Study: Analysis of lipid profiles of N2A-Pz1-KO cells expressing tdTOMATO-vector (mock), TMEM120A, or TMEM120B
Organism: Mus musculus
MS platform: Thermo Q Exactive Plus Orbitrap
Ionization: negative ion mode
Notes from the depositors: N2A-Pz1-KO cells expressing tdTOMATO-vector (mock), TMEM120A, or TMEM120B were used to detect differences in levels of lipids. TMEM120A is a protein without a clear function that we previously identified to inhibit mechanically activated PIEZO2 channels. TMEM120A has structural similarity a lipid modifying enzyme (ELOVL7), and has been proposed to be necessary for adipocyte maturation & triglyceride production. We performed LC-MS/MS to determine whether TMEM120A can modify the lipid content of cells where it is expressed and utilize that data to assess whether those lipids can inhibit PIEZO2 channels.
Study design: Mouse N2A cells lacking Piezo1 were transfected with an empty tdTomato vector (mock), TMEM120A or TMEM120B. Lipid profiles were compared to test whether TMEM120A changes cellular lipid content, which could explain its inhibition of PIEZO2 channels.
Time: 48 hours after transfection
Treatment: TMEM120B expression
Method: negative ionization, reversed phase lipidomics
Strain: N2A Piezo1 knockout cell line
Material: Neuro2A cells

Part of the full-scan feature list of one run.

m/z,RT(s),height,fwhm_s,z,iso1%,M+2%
412.2855,776,5.5e4,21,-,-,-
983.5297,776,5.4e4,9,-,-,-
852.5643,776,5.4e4,8,-,-,-
417.3268,776,4.7e4,12,-,-,-
797.5356,776,3.6e5,12,-,-,-
500.4035,776,1.0e5,10,-,-,-
595.5668,776,9.9e4,8,1,45,-
628.5715,776,7.6e4,10,-,-,-
427.3597,776,6.6e4,19,-,-,-
439.3791,776,5.8e4,6,-,-,-
472.4450,776,5.3e4,9,-,-,-
313.0783,776,5.1e4,10,-,-,-
316.9074,776,5.0e4,7,-,-,-
870.5511,777,2.4e5,9,-,-,-
660.4602,777,1.6e5,10,-,-,-
1135.7117,777,1.4e5,9,1,77,36
631.4707,777,1.2e5,13,-,-,-
433.3322,777,1.1e5,5,-,-,-
826.5700,777,6.6e4,9,-,-,-
458.3706,777,6.5e4,9,-,-,-
372.3163,777,2.5e5,10,1,24,104
993.5722,777,1.4e5,10,-,-,-
723.5385,777,1.2e5,10,-,-,-
1119.7171,777,6.0e4,6,-,-,-
288.9976,777,4.8e4,17,-,-,-
707.5243,778,3.1e5,11,-,-,-
499.4001,778,2.7e5,12,-,-,-
421.2989,778,8.8e4,11,-,-,-
257.2395,778,8.7e4,8,-,-,-
764.5034,778,6.8e4,9,-,-,-
860.6118,778,6.7e4,8,-,-,-
467.3028,778,6.6e4,13,-,-,-
735.5195,778,6.4e4,3,-,-,-
315.2538,778,5.9e4,32,-,-,-
960.5327,778,5.3e4,5,-,-,-
416.3235,778,3.3e5,8,-,-,-
871.5544,778,1.2e5,11,-,-,-
623.5984,778,8.7e4,6,-,-,-
551.5401,778,7.6e4,12,-,-,-
890.5163,778,7.0e4,11,-,-,-
935.5678,778,6.2e4,8,-,-,-
264.1604,778,5.7e4,16,-,-,-
232.0489,778,5.2e4,9,-,-,-
832.5132,779,2.4e5,11,-,-,-
692.4521,779,1.8e5,8,1,40,-
798.5389,779,1.6e5,7,-,-,-
734.4776,779,1.2e5,8,1,35,-
459.3668,779,7.7e4,9,-,-,-
824.5672,779,7.2e4,10,-,-,-
471.3668,779,6.9e4,13,-,-,-
349.3110,779,6.8e4,11,-,-,-
565.4625,779,6.7e4,10,-,-,-
239.0596,779,6.0e4,21,-,-,-
234.9758,779,5.9e4,47,-,-,-
311.4713,779,4.8e4,10,-,-,-
824.5465,779,2.3e5,16,1,41,-
848.5482,779,2.2e5,12,-,-,-
920.6333,779,1.9e5,10,1,72,-
226.0576,779,1.8e5,8,-,-,-
627.5682,779,1.7e5,10,-,-,-
806.5570,779,1.7e5,16,-,-,-
277.1808,779,1.5e5,41,-,-,-
747.9418,779,1.3e5,6,2,86,-
948.5834,779,9.7e4,14,-,-,-
959.5292,779,9.4e4,8,-,-,-
856.5433,779,9.3e4,3,-,-,-
697.4825,779,9.0e4,3,1,54,-
940.5333,779,7.3e4,4,1,61,-
770.5362,779,7.1e4,12,-,-,-
796.5129,779,7.0e4,12,-,-,-
729.4696,779,5.4e4,9,-,-,-
449.3611,779,5.0e4,11,-,-,-
708.5278,780,1.4e5,11,1,24,-
471.4417,780,1.4e5,12,-,-,-
293.1791,780,6.5e4,37,-,-,-
813.5674,780,6.5e4,10,-,-,-
298.1562,780,5.5e4,26,-,-,-
357.3009,780,4.7e4,10,-,-,-
686.4778,780,3.5e5,12,1,35,-
579.5356,780,1.8e5,10,1,43,-
409.3110,780,1.7e5,10,1,43,-
429.3756,780,1.5e5,11,-,-,-
883.5712,780,1.0e5,8,-,-,-
849.5803,780,1.0e5,10,1,53,-
479.3226,780,8.5e4,27,-,-,-
829.5707,780,6.6e4,6,-,-,-
420.3175,780,6.5e4,9,-,-,-
717.4892,780,5.8e4,14,-,-,-
617.5114,780,5.0e4,7,-,-,-
457.3513,780,4.8e4,3,-,-,-
736.4778,781,1.5e5,12,-,-,-
994.5753,781,8.5e4,12,-,-,-
472.3861,781,5.2e4,11,-,-,-
756.4896,781,5.1e4,7,-,-,-
290.9687,781,5.0e4,15,-,-,-
554.4789,781,4.5e4,9,-,-,-
798.5391,781,1.1e5,6,1,50,-
778.5538,781,8.9e4,9,-,-,-
253.1445,781,6.6e4,10,-,-,-
487.3599,781,6.4e4,9,-,-,-
765.5629,781,6.3e4,2,-,-,-
373.2877,781,5.8e4,7,-,-,-
747.5380,782,3.1e5,13,-,-,-
399.3286,782,2.7e5,12,1,36,20
899.5674,782,2.6e5,17,1,50,-
710.4773,782,1.8e5,9,-,-,-
419.3141,782,1.7e5,11,-,-,-
442.3392,782,1.4e5,7,-,-,-
985.8354,782,1.1e5,7,1,47,-
398.3323,782,8.4e4,11,-,-,-
884.5755,782,5.9e4,9,-,-,-
688.5489,782,4.7e4,7,-,-,-
1013.8663,783,7.8e4,6,1,84,-
668.6559,783,7.5e4,10,-,-,-
433.2990,783,7.1e4,5,-,-,-
832.3253,783,6.5e4,10,-,-,-
229.1445,783,5.4e4,9,-,-,-
313.1644,783,4.8e4,10,-,-,-
737.5378,783,3.7e5,9,1,39,28
443.3356,783,2.6e5,8,1,18,-
839.5585,783,2.0e5,6,-,-,-
760.9491,783,8.0e4,10,2,99,-
905.6024,783,6.2e4,5,-,-,-
868.6313,783,5.6e4,10,-,-,-
1039.8805,783,5.4e4,7,-,-,-
318.9045,783,5.2e4,11,-,-,-
233.0816,783,5.0e4,10,-,-,-
201.1132,783,4.5e4,10,-,-,-
895.5728,784,2.6e5,10,1,51,-
687.5359,784,1.9e5,4,-,-,-
925.5894,784,1.6e5,7,1,56,22
711.4808,784,9.1e4,7,-,-,-
957.5719,784,8.5e4,9,-,-,-
255.1601,784,7.0e4,18,-,-,-
819.5407,784,6.3e4,8,-,-,-
919.5554,784,5.4e4,3,-,-,-
771.5393,784,5.1e4,9,-,-,-
327.1805,784,4.9e4,8,-,-,-
315.2287,784,4.8e4,5,-,-,-
621.4018,784,1.0e5,9,-,-,-
937.5833,784,9.5e4,10,1,74,-
709.4502,784,6.6e4,12,-,-,-
949.5864,784,5.8e4,10,-,-,-
718.4674,784,5.4e4,14,-,-,-
664.4192,785,3.4e5,9,1,36,-
687.5468,785,1.1e5,9,-,-,-
297.2433,785,1.0e5,15,-,-,-
755.4873,785,8.7e4,13,-,-,-
223.1340,785,5.9e4,4,-,-,-
807.5605,785,1.2e5,16,-,-,-
409.3686,785,1.1e5,9,-,-,-
920.5647,785,6.8e4,8,-,-,-
1051.5732,785,5.6e4,7,-,-,-
528.4265,785,5.6e4,10,-,-,-
498.9697,785,4.7e4,4,-,-,-
748.5526,786,2.7e5,11,-,-,-
708.4469,786,2.0e5,8,-,-,-
688.5379,786,9.4e4,10,-,-,-
383.3165,786,5.2e4,6,-,-,-
263.0346,786,5.0e4,15,-,-,-
446.3485,786,4.9e4,13,-,-,-
928.5525,786,1.1e5,6,1,70,-
690.4978,786,1.0e5,9,-,-,-
229.9695,786,7.1e4,6,-,-,-
732.4827,786,4.8e4,3,-,-,-
227.1653,786,4.7e4,13,-,-,-
549.5245,787,1.8e5,9,1,42,-
960.0315,787,7.7e4,10,-,-,-
623.9175,787,6.9e4,10,-,-,-
1027.5741,787,5.1e4,5,-,-,-
315.2538,787,4.9e4,10,-,-,-
827.5821,787,1.8e5,13,-,-,-
827.5648,787,1.8e5,27,1,50,-
614.5368,787,1.3e5,16,-,-,-
840.5703,787,1.1e5,7,-,-,-
953.5778,787,9.9e4,10,-,-,-
988.7979,787,9.1e4,7,1,53,-
733.5395,787,8.7e4,19,-,-,-
691.4953,787,7.4e4,4,-,-,-
610.5053,787,6.6e4,9,-,-,-
492.8886,787,6.6e4,25,-,-,-
908.5650,787,6.3e4,3,-,-,-
1016.8295,787,6.2e4,4,-,-,-
762.4960,787,6.2e4,8,-,-,-
740.5012,788,2.9e5,9,1,47,31
768.5245,788,1.3e5,7,-,-,-
225.1496,788,5.1e4,52,-,-,-
592.4946,788,4.6e4,7,-,-,-
751.5346,788,1.7e5,8,-,-,-
934.2990,788,8.8e4,5,-,-,-
781.5027,788,5.5e4,13,-,-,-
285.9996,788,5.2e4,6,-,-,-
747.4997,788,4.9e4,11,-,-,-
691.5107,788,4.7e4,8,-,-,-
233.1030,788,4.5e4,3,-,-,-
383.3529,789,2.8e5,21,-,-,-
760.4959,789,1.5e5,9,-,-,-
906.6070,789,1.1e5,6,1,51,-
640.5521,789,5.8e4,8,-,-,-
615.5404,789,5.4e4,19,-,-,-
822.5048,789,5.0e4,5,-,-,-
862.2422,789,4.5e4,4,-,-,-
743.5031,789,7.2e4,7,1,54,-
879.6630,789,6.6e4,8,-,-,-
995.5876,789,6.5e4,10,-,-,-
849.5268,789,5.5e4,6,-,-,-
735.5383,789,4.5e4,6,-,-,-
1191.7724,790,1.4e5,9,-,-,-
795.6488,790,1.0e5,5,-,-,-
797.5546,790,5.7e4,15,-,-,-
897.5890,790,3.2e5,9,-,-,-
969.6127,790,1.2e5,5,1,47,-
848.5551,790,1.2e5,5,-,-,-
283.2278,790,5.3e4,9,-,-,-
752.5381,790,5.0e4,8,-,-,-
227.1289,790,4.9e4,4,-,-,-
659.5132,790,4.7e4,14,-,-,-
746.3469,790,4.6e4,8,-,-,-
773.5553,791,1.3e5,12,-,-,-
690.4364,791,1.2e5,6,1,45,-
892.5319,791,1.2e5,3,-,-,-
801.5503,791,1.1e5,12,-,-,-
768.5590,791,8.2e4,10,-,-,-
835.5714,791,4.7e4,10,-,-,-
694.5040,791,2.1e5,11,1,56,-
432.8676,791,9.9e4,7,-,-,-
858.5559,791,7.3e4,21,-,-,-
241.1445,791,5.9e4,23,-,-,-
894.6011,791,5.7e4,10,-,-,-
815.5824,791,4.6e4,10,-,-,-
724.5014,792,3.3e5,12,1,24,-
857.5556,792,1.3e5,7,1,53,-
1192.7760,792,1.1e5,9,1,47,-
655.4212,792,7.5e4,18,-,-,-
479.0244,792,7.2e4,9,-,-,-
389.2695,792,5.7e4,50,-,-,-
650.4037,792,4.6e4,10,-,-,-
772.5521,792,3.3e5,12,-,-,-
364.3299,792,2.3e5,10,-,-,-
878.6594,792,9.8e4,7,-,-,-
851.5674,792,9.3e4,15,-,-,-
734.5351,792,8.4e4,6,-,-,-
901.5835,793,3.5e5,12,-,-,-
544.4496,793,1.7e5,8,1,56,47
800.5507,793,1.7e5,6,-,-,-
412.2855,793,1.2e5,13,-,-,-
691.4983,793,6.5e4,5,-,-,-
643.5631,793,6.4e4,6,1,58,-
470.4212,793,5.4e4,6,-,-,-
662.4761,793,2.2e5,11,1,43,-
722.5349,793,1.8e5,9,1,42,-
384.3562,793,1.2e5,10,-,-,-
934.5805,793,8.0e4,13,-,-,-
803.5446,793,6.0e4,6,-,-,-
453.3948,793,5.5e4,18,-,-,-
354.3456,793,4.8e4,3,-,-,-
767.5216,794,3.0e5,17,-,-,-
633.4864,794,2.2e5,13,1,54,-
515.3890,794,2.0e5,16,1,47,-
488.8945,794,2.0e5,19,-,-,-
575.4105,794,8.2e4,18,-,-,-
461.3333,794,6.2e4,9,-,-,-
795.5413,794,5.7e4,10,-,-,-
253.1445,794,5.1e4,18,-,-,-
791.2642,794,4.7e4,8,-,-,-
316.9074,794,4.5e4,15,-,-,-
720.5193,794,8.3e4,13,-,-,-
340.3299,794,7.5e4,9,-,-,-
742.3353,794,7.4e4,7,-,-,-
687.4979,794,6.7e4,11,-,-,-
824.5740,794,5.3e4,7,-,-,-
632.3932,794,5.3e4,9,-,-,-
749.4510,795,3.6e5,9,-,-,-
853.5827,795,3.2e5,18,-,-,-
737.4965,795,2.9e5,11,1,36,-
425.3635,795,2.4e5,12,1,35,-
1014.8134,795,9.2e4,9,-,-,-
794.5931,795,7.4e4,14,-,-,-
986.7830,795,6.3e4,12,-,-,-
833.5755,795,5.7e4,6,-,-,-
648.3880,795,4.8e4,9,-,-,-
498.9694,795,4.6e4,5,-,-,-
1115.2248,796,2.0e5,5,1,25,-
1115.7265,796,1.3e5,6,-,-,-
220.0267,796,6.4e4,9,-,-,-
327.1808,796,5.1e4,10,-,-,-
445.0632,796,4.9e4,6,-,-,-
860.5453,796,1.3e5,15,-,-,-
769.5191,796,9.0e4,12,-,-,-
902.5869,797,1.9e5,11,-,-,-
467.4467,797,7.4e4,12,-,-,-
786.5114,797,7.0e4,15,-,-,-
932.6230,797,5.5e4,6,-,-,-
651.9121,797,5.0e4,4,-,-,-
748.9494,797,3.2e5,13,1,54,-
1114.7231,797,1.6e5,8,-,-,-
955.5737,797,8.3e4,8,-,-,-
717.5272,797,7.6e4,7,-,-,-
678.4729,797,5.9e4,7,-,-,-
768.5141,798,1.6e5,10,-,-,-
352.3300,798,7.4e4,8,-,-,-
567.3561,798,5.0e4,3,-,-,-
853.6034,798,1.2e5,19,-,-,-
1136.7255,798,8.7e4,21,1,41,-
242.2207,798,4.6e4,10,-,-,-
877.5841,799,3.1e5,16,-,-,-
712.4932,799,2.4e5,22,1,48,-
1127.7300,799,1.5e5,9,1,102,-
660.5052,799,1.5e5,10,-,-,-
789.8532,799,6.0e4,15,-,-,-
232.0488,799,5.0e4,11,-,-,-
441.0692,799,4.7e4,10,-,-,-
775.5989,799,3.4e5,11,-,-,-
971.5879,799,3.2e5,11,1,53,-
763.6008,799,3.1e5,10,-,-,-
794.5407,799,1.8e5,12,-,-,-
716.5249,799,1.6e5,9,1,38,21
954.5703,799,1.4e5,12,-,-,-
804.5681,799,1.3e5,12,-,-,-
854.5859,799,9.8e4,7,-,-,-
854.3026,799,6.2e4,10,-,-,-
939.5980,799,5.6e4,11,-,-,-
759.5571,799,5.5e4,7,-,-,-
776.2640,800,6.2e4,11,-,-,-
264.1604,800,4.6e4,3,-,-,-
873.5892,800,3.3e5,16,1,52,-
749.5558,800,1.2e5,15,-,-,-
656.5256,800,7.7e4,6,-,-,-
763.4619,800,7.2e4,8,-,-,-
255.1601,800,6.3e4,24,-,-,-
305.0229,800,5.5e4,6,-,-,-
862.3376,801,3.5e5,12,-,-,-
659.5016,801,2.7e5,14,-,-,-
351.3266,801,2.2e5,11,-,-,-
1128.2318,801,1.8e5,9,1,56,-
284.2594,801,9.9e4,9,-,-,-
1141.2397,801,9.9e4,10,2,88,-
366.2705,801,6.3e4,9,-,-,-
430.3404,801,5.0e4,4,-,-,-
776.6026,801,1.4e5,10,-,-,-
653.3736,801,8.3e4,22,-,-,-
750.4540,801,7.9e4,7,-,-,-
270.2519,801,5.8e4,8,-,-,-
875.5418,801,5.6e4,11,-,-,-
271.2278,801,5.2e4,6,-,-,-
836.6055,801,5.1e4,7,-,-,-
852.6006,802,2.4e5,18,-,-,-
1135.7216,802,1.2e5,12,-,-,-
694.4683,802,8.7e4,8,-,-,-
483.3477,802,7.6e4,8,-,-,-
1015.8163,802,5.8e4,12,-,-,-
900.5880,802,1.8e5,8,-,-,-
676.5023,802,1.4e5,12,-,-,-
650.4399,802,1.1e5,11,1,42,-
762.4593,803,3.3e5,16,-,-,-
922.5808,803,1.8e5,8,-,-,-
770.4981,803,1.1e5,5,1,67,-
986.4999,803,6.1e4,6,-,-,-
743.5304,803,5.8e4,7,-,-,-
596.5165,803,1.7e5,11,-,-,-
820.5895,803,1.2e5,12,-,-,-
1140.7376,803,1.1e5,7,-,-,-
749.5159,803,4.6e4,9,-,-,-
793.2881,804,9.7e4,11,-,-,-
980.5858,804,6.5e4,11,-,-,-
523.0202,804,5.7e4,10,-,-,-
239.0953,804,5.0e4,8,-,-,-
846.3429,804,1.6e5,11,-,-,-
397.3685,804,7.2e4,15,-,-,-
727.5214,804,5.2e4,4,-,-,-
946.1408,804,5.0e4,3,-,-,-
239.0596,805,8.7e4,33,-,-,-
651.9485,805,6.2e4,7,-,-,-
849.3172,805,5.3e4,5,-,-,-
933.6296,805,5.0e4,11,-,-,-
901.6397,805,7.9e4,8,-,-,-
839.6242,805,6.4e4,8,-,-,-
713.5130,805,5.2e4,7,-,-,-
832.5699,806,2.5e5,11,-,-,-
879.5980,806,1.9e5,16,-,-,-
865.3123,806,1.1e5,7,-,-,-
755.9572,806,9.5e4,7,-,-,-
742.5222,806,9.3e4,5,-,-,-
855.2726,806,8.0e4,10,-,-,-
765.5191,806,6.0e4,4,-,-,-
876.6363,806,3.6e5,12,1,49,17
690.5000,806,3.3e5,11,-,-,-
675.4987,806,2.8e5,14,-,-,-
583.5135,806,2.7e5,10,-,-,-
893.6257,806,2.5e5,6,1,42,-
726.5186,806,2.3e5,9,-,-,-
844.5142,806,1.1e5,9,1,39,-
753.5773,806,1.1e5,11,-,-,-
794.5302,806,9.4e4,6,-,-,-
923.5842,806,9.2e4,4,-,-,-
736.5594,806,7.1e4,10,-,-,-
580.4943,806,5.4e4,9,-,-,-
220.0268,806,5.3e4,3,-,-,-
267.1436,806,5.1e4,11,-,-,-
792.5339,807,3.4e5,11,-,-,-
